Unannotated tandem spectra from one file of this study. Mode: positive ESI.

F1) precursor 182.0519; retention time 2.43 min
peak_mz = 61.0112,79.0217,109.1011,134.9788,152.0508,152.9893,159.0065,161.0558
Intensity = 13,28,21,13,18,18,100,24

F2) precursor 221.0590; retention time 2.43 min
peak_mz = 182.0519,183.0490,184.0714,191.0572,221.0590
Intensity = 57,5,8,17,100

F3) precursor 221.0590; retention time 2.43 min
peak_mz = 56.9654,79.0216,92.0274,109.1011,116.0050,134.9783,152.0502,152.9669,152.9894,153.9670,159.0065,161.0022,161.0557,182.0520,191.0571,197.9586,205.9818,212.9933
Intensity = 7,56,14,28,23,14,19,6,21,6,11,100,51,36,39,6,16,7

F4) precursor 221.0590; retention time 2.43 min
peak_mz = 61.0112,79.0216,106.9999,116.0052,125.0103,131.0269,134.9557,146.0069,150.9510,151.9525,152.0499,159.0069,161.0022,161.0553,182.0525,205.9824
Intensity = 5,7,6,43,8,9,4,13,4,4,5,16,100,4,14,14

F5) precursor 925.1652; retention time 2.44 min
peak_mz = 925.1656
Intensity = 100

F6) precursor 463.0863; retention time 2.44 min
peak_mz = 287.0545,463.0857
Intensity = 100,14

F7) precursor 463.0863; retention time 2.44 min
peak_mz = 287.0547,463.0873
Intensity = 100,8

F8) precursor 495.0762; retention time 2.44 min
peak_mz = 258.0513,286.0466,462.0781
Intensity = 14,100,28

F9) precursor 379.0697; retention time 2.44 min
peak_mz = 360.5760,379.0697
Intensity = 5,100

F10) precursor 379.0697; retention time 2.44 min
peak_mz = 71.0497,85.0287,333.0607,340.0625,349.0681,379.0697
Intensity = 40,51,71,35,100,21

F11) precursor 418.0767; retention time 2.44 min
peak_mz = 333.0595,334.0621,379.0697,380.0713,381.0677,387.0559,388.0555,418.0768
Intensity = 27,5,100,11,2,8,2,63

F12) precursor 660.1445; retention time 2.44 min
peak_mz = 129.0544,219.0174,333.0607,407.0280,425.0365,506.0934,660.1423
Intensity = 23,22,100,68,28,38,37

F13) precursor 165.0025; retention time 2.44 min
peak_mz = 61.0114,62.0192,79.0217,105.9804,114.9861,115.9813,122.9937,123.9915,132.9966,134.9197,144.9879,145.9829,150.9511,152.9304,153.9932
Intensity = 5,50,85,4,42,8,4,100,2,14,48,4,28,10,3

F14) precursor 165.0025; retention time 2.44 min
peak_mz = 61.0113,62.0192,79.0217,90.9478,105.9803,114.9861,115.9812,122.9937,123.9914,134.9197,135.0009,144.9879,145.9830,150.9511,152.9304,153.9933
Intensity = 4,50,85,2,4,38,9,4,100,14,2,47,4,30,10,4

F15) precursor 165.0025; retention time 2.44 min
peak_mz = 61.0113,62.0191,79.0216,90.9479,105.9803,113.9882,114.9859,115.9811,116.9088,122.9934,123.9913,134.9195,135.0010,143.9900,144.9877,145.9828,150.9509,152.9301,153.9383,153.9932
Intensity = 5,50,88,2,4,2,41,9,2,4,100,15,2,3,44,3,29,9,2,5

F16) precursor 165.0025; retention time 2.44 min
peak_mz = 61.0114,62.0192,79.0217,105.9804,114.9861,115.9813,122.9937,123.9915,134.9198,135.0010,144.9879,145.9831,150.9511,152.9304,153.9931
Intensity = 4,55,89,4,39,12,5,100,16,2,41,3,31,10,3

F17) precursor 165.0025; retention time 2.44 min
peak_mz = 61.0114,62.0191,79.0217,105.9805,114.9861,115.9812,122.9937,123.9914,134.9197,135.0008,144.9878,145.9829,150.9510,152.9303,153.9380,153.9933,157.9904
Intensity = 5,52,91,4,42,12,5,100,15,3,40,4,29,9,2,3,2

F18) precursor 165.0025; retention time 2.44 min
peak_mz = 61.0114,62.0191,79.0217,90.9478,105.9803,114.9860,115.9812,122.9937,123.9914,134.9196,143.9901,144.9878,145.9829,150.9510,152.9303,153.9931
Intensity = 4,52,93,2,4,40,11,5,100,14,2,43,4,28,11,4

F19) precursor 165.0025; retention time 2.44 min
peak_mz = 61.0112,62.0190,79.0215,90.9479,105.9800,114.9858,115.9811,122.9933,123.9912,134.9194,135.0007,144.9876,145.9825,150.9507,152.9300,153.9928
Intensity = 6,52,85,2,3,38,11,3,100,14,3,41,5,29,10,4

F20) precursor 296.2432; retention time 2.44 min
peak_mz = 296.2427
Intensity = 100

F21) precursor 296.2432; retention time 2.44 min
peak_mz = 59.0497,61.0111,79.0214,236.9824
Intensity = 38,26,24,100

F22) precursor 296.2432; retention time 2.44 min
peak_mz = 59.0498,236.9841,251.1853
Intensity = 42,100,36

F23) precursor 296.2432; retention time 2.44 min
peak_mz = 59.0497,236.9840,251.1847
Intensity = 62,100,53

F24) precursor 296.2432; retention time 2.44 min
peak_mz = 59.0498,92.0274,195.9600,236.9839
Intensity = 44,32,33,100

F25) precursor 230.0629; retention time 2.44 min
peak_mz = 230.0629
Intensity = 100

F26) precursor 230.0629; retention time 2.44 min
peak_mz = 79.0216,178.0661
Intensity = 100,21

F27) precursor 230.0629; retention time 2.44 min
peak_mz = 79.0216,200.0616
Intensity = 100,42

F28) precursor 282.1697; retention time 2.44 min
peak_mz = 282.1699
Intensity = 100

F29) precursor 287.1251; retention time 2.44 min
peak_mz = 92.0292,287.1250
Intensity = 17,100

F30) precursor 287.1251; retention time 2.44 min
peak_mz = 287.1248
Intensity = 100

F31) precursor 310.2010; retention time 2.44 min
peak_mz = 310.2005
Intensity = 100

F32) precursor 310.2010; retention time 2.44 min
peak_mz = 310.1999
Intensity = 100

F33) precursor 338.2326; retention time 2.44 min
peak_mz = 287.1252,288.1282,338.2326
Intensity = 100,16,50

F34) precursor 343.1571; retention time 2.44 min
peak_mz = 269.0697,287.1252,288.1282,338.2326,339.2372,343.1573
Intensity = 23,98,15,49,13,100

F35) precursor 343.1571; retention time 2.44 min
peak_mz = 79.0217,265.1436
Intensity = 100,34

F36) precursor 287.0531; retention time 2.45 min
peak_mz = 287.0530
Intensity = 100

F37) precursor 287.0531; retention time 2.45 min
peak_mz = 79.0215,92.0249,92.0314,224.1280,287.0546
Intensity = 28,37,24,33,100

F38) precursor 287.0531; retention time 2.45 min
peak_mz = 92.0282,287.0546
Intensity = 28,100

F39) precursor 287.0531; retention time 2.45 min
peak_mz = 92.0276,287.0547
Intensity = 16,100

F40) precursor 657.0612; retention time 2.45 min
peak_mz = 463.0864,464.0898,465.0921,657.0612
Intensity = 100,22,5,3
